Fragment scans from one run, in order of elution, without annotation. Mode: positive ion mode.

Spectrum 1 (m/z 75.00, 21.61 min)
72.080 = 3
72.040 = 2
70.064 = 6
69.043 = 10
67.987 = 1
67.049 = 3
65.036 = 4
61.028 = 12
60.079 = 4
60.048 = 10
59.048 = 100
58.028 = 3
57.035 = 3
56.048 = 2
55.052 = 1
54.041 = 2
53.037 = 5
53.001 = 13
52.030 = 2
51.022 = 3
50.014 = 1

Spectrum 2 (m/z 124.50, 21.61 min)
122.096 = 27
121.094 = 15
121.030 = 30
120.084 = 12
118.088 = 69
114.092 = 19
108.083 = 24
107.072 = 16
106.068 = 15
93.060 = 14
91.056 = 20
79.054 = 14
77.038 = 22
73.066 = 38
72.082 = 15
70.066 = 13
65.039 = 54
61.066 = 12
59.050 = 100
58.066 = 11
55.055 = 14
51.023 = 10

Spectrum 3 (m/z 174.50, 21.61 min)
172.112 = 11
170.097 = 10
163.039 = 11
159.158 = 15
158.155 = 100
158.101 = 12
156.077 = 11
152.144 = 13
151.118 = 10
150.128 = 10
149.116 = 11
149.022 = 41
135.103 = 28
115.055 = 8
107.082 = 12
102.090 = 14
93.062 = 19
91.054 = 9
89.059 = 14
79.053 = 11
73.065 = 17
55.055 = 10

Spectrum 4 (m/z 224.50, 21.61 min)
222.144 = 15
220.182 = 43
219.175 = 16
207.170 = 17
206.163 = 19
205.159 = 100
203.143 = 19
177.128 = 19
163.149 = 22
159.065 = 22
149.098 = 16
149.023 = 84
121.100 = 17
119.087 = 17
107.083 = 16
95.085 = 22
93.068 = 26
91.053 = 24
81.069 = 16
79.055 = 15
77.036 = 15
67.052 = 24

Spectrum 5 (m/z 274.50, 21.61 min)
270.279 = 4
263.236 = 3
256.298 = 3
251.198 = 4
205.086 = 7
201.049 = 3
171.108 = 2
150.028 = 11
149.130 = 2
149.024 = 100
137.133 = 3
135.117 = 2
133.102 = 2
123.116 = 2
121.103 = 3
121.029 = 3
119.087 = 2
109.101 = 2
95.086 = 4
81.071 = 3
67.055 = 3
57.070 = 3

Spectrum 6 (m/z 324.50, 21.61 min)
314.113 = 20
313.371 = 20
313.274 = 54
312.364 = 100
311.261 = 31
307.246 = 17
305.249 = 26
304.301 = 41
303.237 = 18
293.211 = 17
291.235 = 33
281.248 = 19
279.233 = 40
249.188 = 22
199.170 = 19
173.133 = 18
151.097 = 43
147.083 = 19
133.095 = 30
98.984 = 18
95.085 = 19
69.069 = 20

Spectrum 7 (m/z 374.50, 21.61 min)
371.319 = 15
365.177 = 22
363.301 = 33
361.313 = 13
359.294 = 23
357.255 = 22
355.284 = 20
355.073 = 20
339.248 = 13
338.342 = 33
333.298 = 19
321.301 = 13
311.182 = 21
266.996 = 16
241.188 = 14
195.123 = 24
185.078 = 13
167.032 = 15
151.098 = 13
149.024 = 100
147.070 = 13
129.054 = 14

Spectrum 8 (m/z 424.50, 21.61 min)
422.349 = 23
421.348 = 94
419.335 = 26
417.329 = 57
416.324 = 26
415.341 = 100
414.350 = 25
413.342 = 57
411.326 = 40
407.327 = 34
405.348 = 87
404.331 = 25
403.346 = 89
401.343 = 61
391.340 = 23
389.343 = 48
387.324 = 64
385.311 = 51
369.291 = 21
361.309 = 26
185.087 = 23
133.094 = 25

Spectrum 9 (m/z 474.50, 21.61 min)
467.376 = 80
465.367 = 54
463.346 = 58
461.325 = 47
459.309 = 49
457.361 = 42
450.369 = 43
449.364 = 100
447.349 = 58
433.370 = 67
431.355 = 90
429.339 = 43
419.352 = 43
417.338 = 43
415.354 = 53
413.345 = 64
405.372 = 64
403.359 = 42
401.342 = 50
389.343 = 59
279.234 = 42
223.170 = 58

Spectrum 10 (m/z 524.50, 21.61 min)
521.420 = 32
520.408 = 25
519.404 = 56
517.385 = 36
515.371 = 32
513.357 = 25
511.355 = 19
509.375 = 23
508.346 = 22
507.344 = 47
506.332 = 30
505.329 = 67
504.414 = 24
503.408 = 52
503.320 = 20
502.400 = 40
501.394 = 100
499.378 = 27
483.384 = 29
405.301 = 27
281.053 = 20
279.234 = 22

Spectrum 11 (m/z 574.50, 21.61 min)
571.442 = 16
571.341 = 22
570.452 = 14
569.427 = 16
563.435 = 13
562.423 = 17
561.414 = 63
560.396 = 40
559.467 = 24
559.394 = 93
558.370 = 60
557.366 = 100
556.350 = 18
555.353 = 46
553.400 = 24
552.396 = 35
551.633 = 29
551.375 = 50
550.633 = 53
537.422 = 16
519.410 = 23
279.235 = 25

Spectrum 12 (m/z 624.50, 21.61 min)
621.418 = 65
619.478 = 82
618.451 = 40
617.462 = 74
617.375 = 37
616.455 = 52
615.452 = 100
614.453 = 47
613.440 = 67
613.324 = 62
612.179 = 41
611.189 = 53
610.187 = 79
609.460 = 43
607.440 = 83
606.441 = 45
605.436 = 87
604.419 = 40
603.408 = 87
601.395 = 80
355.070 = 54
184.073 = 54

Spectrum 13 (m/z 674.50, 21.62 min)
671.424 = 22
665.432 = 22
664.444 = 21
663.444 = 32
661.524 = 13
661.414 = 27
659.406 = 26
658.451 = 19
657.431 = 21
655.398 = 13
653.421 = 19
651.445 = 29
650.446 = 19
601.374 = 28
546.315 = 14
545.311 = 44
527.298 = 23
489.245 = 23
471.235 = 13
323.184 = 21
267.122 = 16
184.073 = 100

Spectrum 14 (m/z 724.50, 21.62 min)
719.565 = 4
717.460 = 3
715.501 = 4
714.478 = 6
713.503 = 12
711.455 = 6
709.481 = 4
707.485 = 6
705.476 = 7
704.558 = 6
703.565 = 20
703.417 = 3
702.561 = 57
701.559 = 100
701.402 = 6
700.521 = 3
681.445 = 6
680.442 = 17
664.467 = 5
540.477 = 4
185.076 = 8
184.072 = 82

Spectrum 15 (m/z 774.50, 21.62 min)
772.574 = 100
771.528 = 20
769.532 = 22
768.490 = 17
767.559 = 21
766.537 = 17
764.510 = 17
763.521 = 25
761.577 = 27
760.555 = 31
759.547 = 32
759.217 = 23
758.556 = 26
758.225 = 18
757.518 = 25
756.537 = 23
753.492 = 33
752.531 = 25
751.486 = 26
741.553 = 16
723.546 = 20
184.072 = 33

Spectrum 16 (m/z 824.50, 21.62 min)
822.575 = 17
821.539 = 16
819.546 = 15
818.519 = 17
817.561 = 21
816.577 = 33
815.555 = 78
814.564 = 100
813.560 = 44
812.581 = 19
812.503 = 14
811.514 = 35
810.586 = 18
809.561 = 23
809.502 = 18
805.574 = 18
803.471 = 14
802.555 = 29
801.539 = 14
800.577 = 26
575.511 = 20
184.075 = 25

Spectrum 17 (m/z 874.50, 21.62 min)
872.606 = 20
871.586 = 31
867.549 = 28
866.587 = 21
865.512 = 33
862.583 = 23
861.525 = 32
859.619 = 32
859.522 = 33
858.540 = 26
857.561 = 58
856.560 = 30
855.597 = 46
854.567 = 18
853.580 = 19
853.516 = 39
852.524 = 42
851.557 = 21
601.513 = 21
600.505 = 58
599.505 = 100
575.503 = 62

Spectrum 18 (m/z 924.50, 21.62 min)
924.512 = 52
922.015 = 46
921.488 = 87
919.614 = 74
915.602 = 82
914.573 = 94
913.611 = 49
913.489 = 53
912.609 = 67
911.613 = 64
911.464 = 96
910.600 = 100
908.573 = 44
906.271 = 56
905.586 = 42
904.692 = 41
903.607 = 56
902.365 = 41
625.519 = 86
507.301 = 47
491.314 = 41
489.358 = 58

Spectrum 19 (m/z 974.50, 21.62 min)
971.488 = 42
969.695 = 54
969.503 = 47
967.647 = 79
965.649 = 60
963.644 = 52
959.615 = 81
958.617 = 66
957.636 = 55
957.463 = 45
956.715 = 49
956.600 = 42
955.621 = 78
954.959 = 42
954.646 = 100
951.589 = 93
555.342 = 46
545.283 = 55
543.285 = 55
527.306 = 63
521.241 = 39
507.329 = 58

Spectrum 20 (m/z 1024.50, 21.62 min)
1022.733 = 100
1021.631 = 48
1020.627 = 43
1019.602 = 39
1018.673 = 43
1014.588 = 47
1013.685 = 44
1011.643 = 40
1011.575 = 44
1007.640 = 62
1005.701 = 44
1005.599 = 50
1004.693 = 44
1002.679 = 46
1001.587 = 50
597.344 = 46
581.244 = 40
579.342 = 45
575.374 = 40
567.286 = 52
559.379 = 59
557.356 = 47

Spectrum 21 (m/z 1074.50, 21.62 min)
1071.608 = 73
1068.648 = 60
1067.666 = 100
1066.646 = 31
1065.660 = 49
1064.740 = 33
1063.681 = 79
1062.709 = 34
1062.628 = 41
1061.682 = 45
1059.639 = 32
1057.687 = 52
1055.572 = 45
1053.752 = 40
1052.615 = 32
1051.713 = 55
635.307 = 34
597.339 = 37
575.371 = 34
557.367 = 37
555.356 = 34
527.323 = 32

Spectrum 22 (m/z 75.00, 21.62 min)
73.063 = 2
72.079 = 3
72.045 = 3
70.064 = 6
69.044 = 11
67.051 = 3
65.041 = 3
61.027 = 8
60.079 = 2
60.048 = 9
59.049 = 100
58.863 = 2
58.069 = 4
58.029 = 3
57.033 = 3
56.048 = 2
55.051 = 3
54.036 = 3
53.039 = 7
53.002 = 15
52.026 = 3
51.023 = 7

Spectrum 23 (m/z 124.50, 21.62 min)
122.097 = 40
121.087 = 12
121.030 = 30
118.087 = 69
114.091 = 12
109.010 = 13
108.082 = 25
107.071 = 22
106.063 = 18
93.058 = 26
91.054 = 26
89.061 = 13
78.034 = 15
77.038 = 26
73.065 = 44
72.081 = 19
67.055 = 13
65.039 = 44
59.050 = 100
58.067 = 28
55.055 = 15
51.022 = 12

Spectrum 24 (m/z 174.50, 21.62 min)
172.101 = 10
163.133 = 10
163.040 = 11
161.099 = 11
159.158 = 13
158.154 = 100
157.088 = 12
149.119 = 13
149.022 = 44
135.104 = 18
135.045 = 9
133.098 = 10
121.028 = 14
105.069 = 11
102.092 = 11
91.055 = 15
81.071 = 11
79.054 = 9
73.065 = 14
69.071 = 11
57.070 = 9
55.055 = 9

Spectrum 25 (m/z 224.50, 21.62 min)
220.182 = 32
219.174 = 17
217.111 = 18
207.165 = 19
206.161 = 20
205.157 = 100
177.126 = 17
163.147 = 30
149.022 = 80
141.000 = 15
135.117 = 16
133.099 = 17
131.085 = 16
121.100 = 20
119.084 = 26
107.085 = 18
105.068 = 16
93.069 = 23
91.052 = 19
81.069 = 17
79.053 = 17
57.068 = 15

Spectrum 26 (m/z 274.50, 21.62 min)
270.281 = 5
263.239 = 2
261.228 = 2
256.302 = 5
251.201 = 5
245.225 = 2
205.087 = 5
201.048 = 2
150.027 = 8
149.023 = 100
135.116 = 3
133.100 = 2
123.119 = 2
121.028 = 4
109.101 = 2
107.086 = 2
95.086 = 4
93.071 = 2
81.071 = 5
69.070 = 2
67.055 = 5
57.070 = 3

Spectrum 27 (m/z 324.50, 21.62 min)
313.361 = 18
313.273 = 71
312.362 = 100
311.266 = 26
309.239 = 19
307.253 = 22
305.247 = 24
304.295 = 27
301.145 = 18
291.232 = 39
281.245 = 30
279.233 = 36
263.245 = 18
249.185 = 22
239.234 = 22
151.096 = 26
147.080 = 25
135.115 = 20
133.100 = 22
107.076 = 18
98.985 = 26
91.053 = 18

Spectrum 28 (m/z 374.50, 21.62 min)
371.251 = 13
371.109 = 15
370.335 = 19
368.382 = 19
368.314 = 13
365.186 = 23
363.313 = 31
359.291 = 20
356.270 = 12
355.271 = 20
355.117 = 15
355.066 = 18
353.249 = 14
338.341 = 24
337.291 = 18
335.284 = 13
333.296 = 26
195.122 = 37
167.034 = 14
149.024 = 100
133.091 = 14
129.054 = 16

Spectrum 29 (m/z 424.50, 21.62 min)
422.345 = 30
421.342 = 83
419.320 = 24
417.333 = 56
416.309 = 28
415.350 = 74
414.350 = 24
413.344 = 55
411.328 = 41
407.322 = 38
406.336 = 34
405.344 = 100
404.333 = 34
403.344 = 99
401.337 = 57
391.329 = 43
389.341 = 43
387.329 = 66
385.312 = 57
375.329 = 27
369.297 = 22
239.148 = 23

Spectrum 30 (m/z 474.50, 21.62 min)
467.377 = 77
465.366 = 65
463.348 = 61
461.325 = 59
459.311 = 57
457.363 = 52
450.370 = 49
449.365 = 100
447.353 = 59
445.332 = 48
433.370 = 56
431.354 = 94
429.341 = 52
419.353 = 50
415.356 = 51
413.344 = 63
405.371 = 55
403.359 = 49
401.344 = 60
389.344 = 76
277.219 = 47
223.171 = 63

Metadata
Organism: Homo sapiens
Instrument: TripleTOF 5600+
Clinical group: NASH with hepatocellular carcinoma
Method: SWATH positive mode
Material: serum
Study: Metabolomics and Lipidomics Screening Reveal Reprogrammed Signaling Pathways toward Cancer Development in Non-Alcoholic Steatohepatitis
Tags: NASH, HCC, Cancer, Metabolomics
Accession: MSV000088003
